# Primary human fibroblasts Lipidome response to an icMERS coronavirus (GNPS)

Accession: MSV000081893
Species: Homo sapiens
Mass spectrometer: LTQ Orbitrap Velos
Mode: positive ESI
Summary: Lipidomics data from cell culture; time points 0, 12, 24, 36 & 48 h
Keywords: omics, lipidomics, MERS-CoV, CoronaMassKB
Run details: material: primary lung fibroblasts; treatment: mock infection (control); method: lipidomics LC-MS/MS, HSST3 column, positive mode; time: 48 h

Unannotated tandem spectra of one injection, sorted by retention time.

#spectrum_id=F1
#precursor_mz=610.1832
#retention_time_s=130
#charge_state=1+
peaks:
149.0446=161;
167.0552=50;
221.0840=250;
225.0426=26;
239.0945=171;
266.9984=41;
268.9781=11;
281.0506=119;
285.0091=276;
299.0611=210;
326.9650=11;
339.0398=11;
344.9759=55;
355.0694=999;
359.0273=13;
373.0796=20;
400.9840=103;
415.0356=104;
418.9945=74;
489.0540=18

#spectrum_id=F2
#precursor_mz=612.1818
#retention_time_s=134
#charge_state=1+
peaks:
149.0445=679;
151.0413=152;
167.0550=194;
221.0838=669;
222.0840=156;
223.0797=225;
239.0944=399;
240.0954=115;
241.0906=177;
266.9982=114;
281.0503=262;
282.0508=112;
283.0479=204;
285.0089=816;
286.0092=362;
287.0059=736;
299.0610=446;
300.0612=180;
301.0581=344;
344.9742=83;
346.9727=168;
355.0691=649;
356.0694=387;
357.0666=999;
401.9835=106;
402.9823=339;
417.0327=126;
420.9909=192

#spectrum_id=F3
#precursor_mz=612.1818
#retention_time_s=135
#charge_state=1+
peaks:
221.0921=42;
222.1397=15;
223.1532=28;
267.0775=28;
268.0662=18;
268.9970=11;
281.0353=55;
281.9824=26;
283.1031=47;
355.1226=600;
356.0949=389;
357.0836=999;
358.0400=36;
371.1491=28;
373.1018=64;
415.1530=11;
491.2231=17;
505.3527=15;
579.2403=85;
593.7391=11;
594.4709=18;
595.2654=60

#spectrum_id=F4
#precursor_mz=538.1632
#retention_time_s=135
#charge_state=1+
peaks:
149.0446=834;
150.0434=109;
151.0413=215;
167.0551=230;
169.0515=75;
221.0842=124;
223.0646=110;
225.0570=60;
239.0951=70;
241.0921=55;
281.0506=498;
282.0509=238;
283.0476=545;
299.0611=887;
300.0616=375;
301.0584=999;
328.9617=67;
343.0152=118;
344.9752=110;
345.9763=80;
346.9732=296;
359.0274=64;
360.0292=48;
361.0250=202;
415.0340=94;
416.0372=124;
417.0338=833;
505.1057=82

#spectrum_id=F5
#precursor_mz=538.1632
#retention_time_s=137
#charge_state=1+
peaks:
281.0025=92;
282.0312=48;
283.0078=124;
505.0911=396;
505.9748=12;
520.1030=48;
521.1422=999;
521.9776=16

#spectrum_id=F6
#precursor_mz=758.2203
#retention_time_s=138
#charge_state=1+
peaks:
117.9675=19;
147.0660=39;
149.0446=586;
167.0551=167;
221.0840=366;
223.0609=29;
225.0423=276;
239.0945=183;
273.8799=18;
281.0505=559;
283.0264=18;
285.0090=118;
295.1012=35;
299.0609=999;
326.9644=31;
341.0169=357;
344.9754=176;
355.0691=489;
359.0276=719;
400.9881=27;
415.0359=484;
429.0876=167;
433.4630=18;
460.9562=39;
475.0047=47;
503.1114=34;
539.8351=22;
638.0749=23

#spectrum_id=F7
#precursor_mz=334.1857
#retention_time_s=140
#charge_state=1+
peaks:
95.1235=73;
96.9454=322;
98.9934=232;
101.0471=404;
109.0560=343;
113.1237=217;
115.0927=282;
123.1606=156;
124.9980=125;
148.9894=140;
155.0706=118;
157.0868=138;
165.0466=68;
167.0627=193;
169.0979=165;
171.1298=465;
204.2321=121;
243.9241=139;
256.9887=137;
261.9336=78;
271.0908=158;
274.1048=89;
280.2115=83;
289.2309=176;
299.1125=330;
302.1931=63;
316.2358=410;
317.0623=999

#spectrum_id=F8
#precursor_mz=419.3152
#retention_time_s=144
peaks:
127.0230=593;
149.0030=134;
227.1776=66;
261.2697=61;
271.1440=81;
275.0926=730;
278.0479=67;
293.2781=273;
299.1042=64;
321.1343=94;
323.6535=107;
329.1852=78;
337.3437=65;
345.2027=64;
347.0615=62;
356.0967=73;
359.2791=305;
361.0373=98;
363.2615=83;
373.0138=156;
374.0950=75;
375.1697=71;
377.1884=106;
378.2915=66;
382.2743=72;
384.3507=62;
401.1552=999;
402.1671=443

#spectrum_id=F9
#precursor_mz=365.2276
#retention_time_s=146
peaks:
123.1087=42;
127.0835=65;
138.1430=37;
154.9570=55;
169.2202=48;
178.9930=55;
191.1299=54;
193.2010=65;
209.2273=62;
211.1841=46;
245.2484=48;
249.1762=39;
251.2680=52;
267.0394=39;
277.2499=82;
305.1877=206;
306.1923=62;
307.1219=90;
319.2985=115;
320.1400=63;
321.3387=88;
323.1698=96;
324.0792=37;
329.2231=217;
330.2498=63;
347.2961=999;
348.2438=109;
356.3731=87

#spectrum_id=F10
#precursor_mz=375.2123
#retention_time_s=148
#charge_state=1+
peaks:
137.1383=40;
151.0808=34;
171.1430=39;
201.1874=57;
255.1642=141;
257.1710=67;
263.0727=59;
264.8758=111;
268.0259=50;
269.2790=58;
277.1765=229;
285.1904=63;
287.0949=67;
295.2489=65;
298.3075=114;
303.1996=42;
312.3018=96;
313.2163=83;
315.3694=287;
329.2488=39;
331.2455=238;
334.0020=37;
339.1924=260;
340.2029=165;
345.0912=40;
357.1571=999;
358.2690=398;
359.1372=74

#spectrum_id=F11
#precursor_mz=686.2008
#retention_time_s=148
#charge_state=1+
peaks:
149.0444=526;
167.0554=141;
221.0835=498;
223.0794=204;
225.0423=432;
226.0419=125;
227.0378=159;
239.0938=278;
241.0904=101;
281.0511=132;
285.0087=155;
287.0055=121;
299.0616=185;
301.0567=139;
341.0162=510;
342.0171=286;
343.0139=464;
355.0687=476;
356.0696=269;
357.0666=522;
359.0274=987;
360.0270=450;
361.0252=999;
400.9863=118;
402.9801=135;
429.0877=243;
430.0875=164;
431.0856=460

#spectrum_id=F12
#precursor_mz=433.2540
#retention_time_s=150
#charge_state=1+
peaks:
98.9840=999;
105.8971=14;
111.1356=17;
208.9525=144;
210.9495=173;
303.3604=17;
319.8492=14;
320.9154=18

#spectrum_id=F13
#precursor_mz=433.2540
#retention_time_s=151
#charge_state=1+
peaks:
208.9584=120;
210.9897=110;
230.8035=38;
271.1034=57;
289.1436=44;
313.2827=53;
317.0757=33;
319.0431=89;
320.9485=999;
321.9465=87;
322.9722=957;
324.0330=78;
333.0610=57;
335.0988=173;
341.3376=34;
345.2180=100;
370.1897=75;
373.2505=122;
374.0210=35;
375.1407=72;
384.4116=34;
388.1949=52;
398.1567=60;
401.2858=47;
405.2184=43;
415.2229=531;
416.1677=189;
418.6600=49

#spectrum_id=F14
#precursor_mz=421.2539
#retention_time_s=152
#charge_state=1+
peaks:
109.1129=47;
137.1326=53;
155.0112=139;
260.1710=54;
261.2065=49;
267.2717=60;
301.0488=85;
319.0400=126;
321.1296=57;
323.2145=85;
324.2631=123;
343.1806=60;
345.2692=60;
347.2246=65;
358.3414=74;
359.4058=95;
361.2596=118;
363.2828=140;
370.2522=63;
375.2977=75;
376.1595=119;
377.4582=75;
385.4100=105;
386.2911=81;
403.2053=999;
404.2930=366;
405.1680=69;
415.6861=90

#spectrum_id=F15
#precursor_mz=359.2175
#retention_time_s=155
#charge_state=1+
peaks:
171.1246=66;
199.2570=45;
213.1200=94;
227.2167=89;
231.1311=54;
241.2206=49;
243.2280=50;
257.2260=44;
258.7798=45;
271.1317=86;
282.1898=44;
295.1770=42;
298.0345=51;
299.2560=92;
301.2197=78;
313.2435=77;
314.2743=100;
315.2080=127;
316.2942=42;
317.2394=58;
323.2224=163;
324.2420=77;
327.1234=81;
329.2766=54;
331.2474=73;
341.2296=999;
342.1955=925;
343.1402=54

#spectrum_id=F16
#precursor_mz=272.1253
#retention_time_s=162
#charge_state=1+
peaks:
90.0133=114;
142.0048=89;
154.1038=67;
156.1854=71;
168.1003=40;
169.1645=33;
170.1482=57;
174.0990=79;
190.1761=36;
197.1294=54;
198.0830=128;
200.1935=38;
208.1966=56;
209.1642=42;
210.1289=34;
212.1776=63;
215.1669=32;
216.0674=37;
225.1953=62;
226.1064=696;
227.0998=95;
236.0926=113;
237.1423=42;
240.1221=107;
252.2952=50;
253.2546=63;
254.1352=771;
255.1204=999

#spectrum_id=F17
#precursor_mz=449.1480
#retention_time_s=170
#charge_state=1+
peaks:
105.0700=16;
147.1169=34;
151.0724=14;
163.0506=15;
195.0986=45;
260.9919=263;
337.0232=547;
393.0855=999;
393.1678=13;
449.1483=416

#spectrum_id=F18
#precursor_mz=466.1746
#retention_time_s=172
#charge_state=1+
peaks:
403.2799=19;
409.1866=108;
410.1720=40;
420.3405=14;
421.3410=23;
431.2661=13;
447.4109=39;
448.5320=159;
449.2118=999;
450.1628=25;
457.1248=250;
457.8076=85

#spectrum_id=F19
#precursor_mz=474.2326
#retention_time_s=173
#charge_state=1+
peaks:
123.1098=81;
159.1007=38;
216.1190=999;
216.8613=48;
220.0760=30;
255.1305=33;
260.1322=984;
260.9610=32;
274.2580=23;
286.1731=21;
298.2185=74;
299.1880=23;
342.2670=83;
393.3486=40;
397.3242=35;
411.2840=148;
414.3826=36;
417.2949=51;
418.2523=33;
421.4244=25;
428.2944=24;
429.2996=109;
439.2727=146;
442.2849=23;
455.3678=59;
456.3583=310;
457.3300=593;
465.7727=279

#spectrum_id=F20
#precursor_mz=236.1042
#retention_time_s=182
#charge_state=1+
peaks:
97.0966=103;
175.1106=14;
177.0625=17;
178.0361=34;
190.1281=24;
194.1522=14;
201.1800=14;
217.1794=55;
218.1243=112;
219.0539=999;
219.8239=23

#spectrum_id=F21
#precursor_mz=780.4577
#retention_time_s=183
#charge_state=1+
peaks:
95.0490=30;
99.0440=250;
111.0439=167;
113.0595=42;
117.0908=42;
125.0595=85;
129.0544=71;
131.0701=102;
133.0856=999;
137.0596=55;
151.0961=17;
155.0700=225;
157.0853=16;
173.0804=74;
175.0962=63;
177.1118=213;
195.1222=24;
199.0961=49;
217.1066=22;
221.1378=20;
236.1040=19;
239.1485=22;
243.1220=32;
261.1326=25;
287.1485=38;
305.1591=19;
331.1750=24;
375.2018=19

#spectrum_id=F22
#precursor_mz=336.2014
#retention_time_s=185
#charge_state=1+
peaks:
97.0572=165;
101.0729=242;
109.1221=73;
110.9536=98;
113.0552=79;
115.0345=241;
123.0340=227;
131.0843=153;
137.0447=83;
139.0375=79;
155.1136=66;
169.0397=537;
185.0968=70;
188.9997=64;
201.1542=198;
222.2266=110;
243.1321=111;
251.1261=533;
261.2318=73;
273.2344=82;
276.2459=67;
291.2012=134;
300.2235=62;
301.2292=376;
318.2195=999;
319.1772=828;
327.2117=62;
327.8208=108

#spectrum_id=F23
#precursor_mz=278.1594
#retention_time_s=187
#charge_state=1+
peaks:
115.0604=121;
123.0539=125;
125.0957=78;
135.0527=58;
153.1095=55;
163.2009=65;
164.1169=103;
173.9918=140;
178.0760=69;
188.0820=121;
196.1010=113;
202.1193=106;
204.1807=160;
214.1765=274;
215.0779=267;
216.0419=59;
217.1211=63;
218.1341=193;
219.1642=175;
232.2006=101;
234.1234=55;
236.1439=125;
243.1671=289;
246.1481=324;
248.2733=66;
259.2180=95;
260.1946=999;
261.1552=483

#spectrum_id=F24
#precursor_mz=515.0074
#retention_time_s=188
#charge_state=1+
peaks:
104.9923=346;
186.9952=999;
268.9982=578

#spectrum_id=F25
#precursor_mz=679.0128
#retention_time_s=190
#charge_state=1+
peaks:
104.9922=353;
186.9951=999;
268.9981=755

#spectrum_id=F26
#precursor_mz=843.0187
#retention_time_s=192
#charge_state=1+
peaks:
433.1236=23;
515.0782=302;
597.1378=89;
678.0116=55;
679.0718=999;
680.0859=18;
760.1761=32;
761.1046=380;
762.0104=12

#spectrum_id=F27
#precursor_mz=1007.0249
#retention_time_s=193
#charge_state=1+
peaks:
515.0941=19;
605.5004=10;
679.0133=61;
761.1991=38;
842.3971=86;
843.1257=999;
844.2468=18;
924.3146=25;
925.1211=176;
947.1775=11;
978.3058=10;
989.9301=16

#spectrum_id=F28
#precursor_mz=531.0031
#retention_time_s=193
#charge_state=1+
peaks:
104.9922=429;
120.9660=33;
120.9869=28;
123.0414=47;
128.9532=46;
137.0571=15;
144.9845=567;
181.0831=41;
186.9949=617;
195.0983=35;
197.0789=15;
202.9689=61;
203.0650=143;
209.0783=22;
217.0809=31;
226.9874=999;
239.1245=20;
241.0029=15;
251.1250=17;
253.1409=23;
255.1187=21;
267.1195=26;
268.9979=172;
285.0692=17;
311.1811=16;
325.1615=40;
383.2027=15;
399.1996=18

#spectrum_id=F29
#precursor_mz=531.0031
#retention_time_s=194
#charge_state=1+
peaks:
325.1761=17;
339.3249=12;
367.1050=47;
383.2225=12;
399.3131=23;
405.0944=12;
443.3478=12;
449.0248=103;
457.3173=26;
471.5100=23;
473.0480=639;
473.9370=20;
485.4821=12;
487.0504=999;
487.9450=21;
513.4072=21;
522.7825=16

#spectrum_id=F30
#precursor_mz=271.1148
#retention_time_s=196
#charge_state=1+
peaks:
101.8959=11;
104.9921=56;
106.9966=22;
123.0415=180;
123.1158=33;
125.0207=98;
128.9533=639;
132.9872=82;
136.0603=16;
137.0571=99;
138.0643=13;
139.0722=15;
140.1431=151;
163.0737=11;
169.0869=12;
171.1250=13;
181.0833=19;
183.0625=23;
189.0498=51;
197.0780=673;
198.1131=23;
213.0227=22;
213.1074=11;
253.1883=12;
254.1758=15;
257.3161=10;
268.9913=11;
271.1138=999

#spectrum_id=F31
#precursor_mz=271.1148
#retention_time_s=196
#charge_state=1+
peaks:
83.0678=36;
113.1055=27;
123.0623=100;
125.0418=112;
133.0971=27;
136.1057=18;
137.0057=369;
138.0264=28;
140.1498=125;
141.0837=17;
155.0574=15;
158.2051=15;
169.1938=15;
171.0917=57;
179.1998=20;
181.1411=40;
183.0723=30;
189.0991=56;
197.1342=999;
212.8653=25;
215.1947=18;
225.2494=69;
229.2086=15;
235.2426=50;
239.1119=97;
243.3064=22;
253.1656=261;
254.0707=56

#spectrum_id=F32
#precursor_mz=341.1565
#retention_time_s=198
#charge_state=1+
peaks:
123.0559=92;
137.0138=288;
165.1961=41;
175.1647=64;
179.1696=83;
181.0653=121;
183.0915=78;
191.2147=45;
193.1192=385;
197.1647=58;
203.2398=45;
209.0779=999;
211.2665=70;
217.2297=47;
223.1650=50;
235.1641=169;
241.1855=58;
249.1797=41;
253.1053=155;
263.2157=75;
267.1544=780;
281.2093=315;
283.3494=64;
297.2344=47;
309.2475=79;
311.2857=44;
323.1519=625;
324.2094=70

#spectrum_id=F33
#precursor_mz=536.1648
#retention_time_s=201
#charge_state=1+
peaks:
147.0653=29;
149.0446=500;
167.0550=149;
221.0839=101;
223.0630=106;
225.0424=37;
239.0945=66;
281.0504=587;
283.0296=12;
297.0822=15;
299.0610=999;
326.9648=39;
341.0166=87;
344.9757=220;
355.0686=20;
359.0277=156;
415.0355=452;
503.1068=29

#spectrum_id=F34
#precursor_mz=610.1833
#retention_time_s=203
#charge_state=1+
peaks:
149.0446=173;
167.0550=49;
221.0841=266;
225.0425=26;
239.0946=159;
266.9987=36;
268.9774=13;
281.0507=135;
285.0091=283;
299.0612=234;
326.9660=13;
339.0389=11;
344.9760=49;
355.0695=999;
359.0280=11;
373.0800=18;
400.9841=108;
415.0357=99;
418.9945=77;
489.0539=19

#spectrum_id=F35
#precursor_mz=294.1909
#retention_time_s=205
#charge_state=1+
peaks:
121.0473=76;
131.0543=88;
132.1416=331;
136.0898=297;
138.9138=168;
157.9117=176;
194.1877=150;
213.1004=69;
222.8989=51;
231.1703=435;
234.1455=318;
235.0072=174;
238.1444=539;
249.2326=244;
250.1557=101;
252.1757=92;
259.1520=219;
262.0431=180;
276.3463=999;
277.1946=388

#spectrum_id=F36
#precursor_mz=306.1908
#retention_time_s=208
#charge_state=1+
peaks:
76.0959=39;
131.0881=71;
143.1069=51;
148.0877=72;
149.1212=80;
165.2135=155;
173.1192=64;
174.0749=181;
184.0032=32;
193.0035=112;
207.1455=144;
208.0992=52;
215.1938=56;
243.1862=129;
248.1788=119;
260.0228=23;
262.0313=76;
288.0977=999;
289.0578=322;
298.8267=126

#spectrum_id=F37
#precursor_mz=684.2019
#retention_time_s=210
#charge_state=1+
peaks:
147.0650=21;
149.0446=293;
167.0549=95;
207.0317=17;
209.0117=13;
221.0840=296;
223.0632=61;
225.0424=288;
227.0214=11;
239.0944=237;
266.9989=23;
281.0504=104;
285.0091=202;
295.1012=33;
299.0609=154;
324.9841=19;
341.0169=483;
342.9991=21;
344.9766=12;
355.0692=591;
359.0277=999;
400.9835=116;
415.0330=33;
418.9941=57;
429.0878=363;
475.0020=69;
489.0518=24

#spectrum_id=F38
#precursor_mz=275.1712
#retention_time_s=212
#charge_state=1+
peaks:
106.8909=88;
128.9531=999;
149.1301=103;
171.1124=111;
213.1294=97;
235.9646=80;
257.1866=93;
259.9530=104

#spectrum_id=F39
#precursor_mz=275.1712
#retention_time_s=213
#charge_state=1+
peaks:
59.0452=999;
89.0451=54;
107.0872=43;
123.1451=27;
125.0094=47;
140.1622=35;
141.1284=41;
169.0550=44;
171.1449=71;
175.1672=62;
176.1305=39;
186.1574=51;
191.2007=33;
199.1913=79;
200.0933=52;
201.1831=29;
203.1690=26;
215.1945=128;
216.0763=89;
217.1255=47;
219.2233=45;
229.1847=56;
233.7471=47;
239.2292=82;
246.0045=37;
247.2531=93;
257.1797=985;
258.1566=688

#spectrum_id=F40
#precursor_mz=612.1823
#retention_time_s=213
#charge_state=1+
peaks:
149.0445=243;
151.0410=43;
167.0552=81;
221.0840=274;
222.0845=73;
223.0799=110;
239.0942=161;
240.0943=51;
241.0912=84;
281.0508=119;
282.0514=39;
283.0475=85;
285.0089=216;
286.0088=86;
287.0063=183;
299.0611=186;
300.0611=77;
301.0580=146;
344.9751=37;
355.0692=591;
356.0694=382;
357.0665=999;
401.9844=40;
402.9819=119;
415.0339=42;
416.0349=41;
417.0335=124;
420.9926=91

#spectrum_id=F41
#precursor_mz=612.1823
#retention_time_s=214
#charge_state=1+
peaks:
221.1261=52;
222.1555=16;
223.1801=11;
267.0662=16;
269.1114=14;
281.1063=18;
282.1421=32;
283.1634=31;
355.1172=542;
356.1326=387;
357.1053=999;
357.9094=20;
371.2045=29;
372.2489=25;
373.2141=47;
415.3294=14;
417.2376=16;
491.2148=14;
579.2875=109;
580.4152=10;
594.3245=48;
595.3393=72;
603.1259=16

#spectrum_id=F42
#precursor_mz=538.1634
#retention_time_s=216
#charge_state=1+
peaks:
147.0651=53;
149.0445=999;
150.0435=92;
151.0412=297;
167.0550=290;
169.0512=88;
221.0833=128;
223.0647=100;
224.0617=39;
225.0457=104;
227.0382=48;
239.0950=62;
241.0897=42;
281.0504=471;
282.0511=208;
283.0477=576;
299.0609=861;
300.0615=429;
301.0581=947;
328.9626=98;
343.0147=91;
344.9750=175;
345.9764=133;
346.9729=465;
359.0281=58;
360.0281=47;
361.0256=189;
417.0335=328

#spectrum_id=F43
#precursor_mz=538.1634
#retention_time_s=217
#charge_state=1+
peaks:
281.0060=85;
281.9860=57;
283.0222=102;
505.1000=330;
519.7840=14;
521.1113=999;
521.9219=14;
529.9052=31

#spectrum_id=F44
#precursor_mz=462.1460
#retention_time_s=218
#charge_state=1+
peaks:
215.0804=20;
256.1565=16;
268.1957=12;
269.2264=12;
274.2283=12;
327.1424=12;
329.2104=10;
331.1996=13;
363.1898=15;
371.1687=11;
395.2809=40;
413.0634=12;
416.1944=12;
417.1690=12;
418.2315=11;
426.4308=14;
427.2508=33;
429.2877=29;
430.3075=44;
432.0607=14;
444.3529=200;
445.1485=999;
445.9638=43;
452.5502=18;
453.7302=178

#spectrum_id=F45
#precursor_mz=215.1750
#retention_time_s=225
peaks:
58.0765=98;
74.0623=999;
97.0552=214;
99.0574=164;
100.0679=56;
116.0732=155;
121.1563=35;
123.0323=204;
126.1494=29;
127.1295=23;
133.0610=30;
137.1762=33;
138.1010=469;
140.1370=70;
145.0647=36;
155.0721=72;
156.1015=716;
157.1377=38;
159.0585=90;
168.1218=24;
169.1214=28;
181.1400=51;
182.1467=216;
183.1025=39;
185.1171=180;
196.1948=31;
197.1136=250;
198.1074=114

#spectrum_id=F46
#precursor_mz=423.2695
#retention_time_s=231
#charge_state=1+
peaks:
166.0462=20;
200.1191=19;
209.0605=31;
217.0596=19;
223.1511=46;
227.1427=22;
237.0752=44;
239.2382=41;
253.0942=43;
291.1301=26;
293.1459=32;
295.0414=42;
329.1982=42;
335.2783=48;
347.1847=46;
349.2039=63;
359.2872=30;
363.2328=140;
365.3470=62;
371.3053=19;
377.2559=20;
387.3564=62;
391.2738=137;
393.2711=31;
404.3807=25;
405.2358=368;
406.3049=86;
414.7383=999

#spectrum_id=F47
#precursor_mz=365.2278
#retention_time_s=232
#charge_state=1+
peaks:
100.0788=56;
123.0247=42;
151.0627=42;
183.1657=84;
185.1500=40;
195.1275=62;
211.0653=58;
223.2545=46;
227.1310=247;
233.1678=87;
237.1651=48;
247.2651=81;
252.3004=42;
277.1790=88;
291.1948=48;
302.1874=115;
305.2223=227;
306.1813=49;
307.1742=123;
319.1939=82;
321.2904=42;
329.2545=122;
330.1211=43;
333.2260=184;
335.2085=43;
346.2630=88;
347.2022=999;
348.2677=133

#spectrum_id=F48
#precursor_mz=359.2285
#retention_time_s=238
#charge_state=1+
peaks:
100.1119=35;
103.0386=23;
123.0414=540;
137.0569=288;
138.1274=33;
139.0726=68;
140.1429=23;
143.1175=999;
151.0725=25;
165.0515=41;
179.0674=75;
181.0831=51;
195.0992=39;
197.0779=373;
197.1141=71;
204.9348=22;
211.0937=383;
213.1090=24;
221.1511=37;
225.1089=25;
255.1193=114;
255.1542=25;
267.1191=21;
269.1362=35;
271.1103=227;
271.1530=70;
285.1294=179;
327.1750=48

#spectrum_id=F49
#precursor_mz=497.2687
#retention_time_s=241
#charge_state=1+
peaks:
151.1137=15;
163.0720=14;
165.1035=51;
195.1298=193;
227.1601=65;
239.1434=105;
241.1940=27;
253.1733=19;
269.1701=23;
271.1809=330;
285.1330=33;
315.1953=191;
401.1853=16;
433.2798=66;
439.2813=16;
464.4475=22;
465.3281=999;
466.5640=10;
479.4649=21;
488.1973=28

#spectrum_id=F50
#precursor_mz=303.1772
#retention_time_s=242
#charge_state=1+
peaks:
137.1154=40;
141.1511=19;
145.0371=27;
149.0970=32;
157.1476=31;
177.1251=30;
181.1049=19;
203.1612=20;
205.1767=42;
211.0802=20;
213.1425=57;
216.1429=23;
228.1440=22;
229.2089=69;
230.0376=30;
239.1148=100;
240.1910=34;
243.2093=72;
245.2319=75;
255.1182=38;
257.2676=89;
258.2187=48;
261.1514=57;
268.3035=24;
271.1413=999;
280.3421=23;
285.1382=310;
286.2773=232

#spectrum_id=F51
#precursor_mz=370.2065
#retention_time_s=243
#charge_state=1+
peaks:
89.0213=60;
133.0258=74;
177.0532=160;
221.0501=60;
265.1225=212;
309.1857=15;
337.2135=13;
338.2009=16;
353.1409=999;
353.7697=42
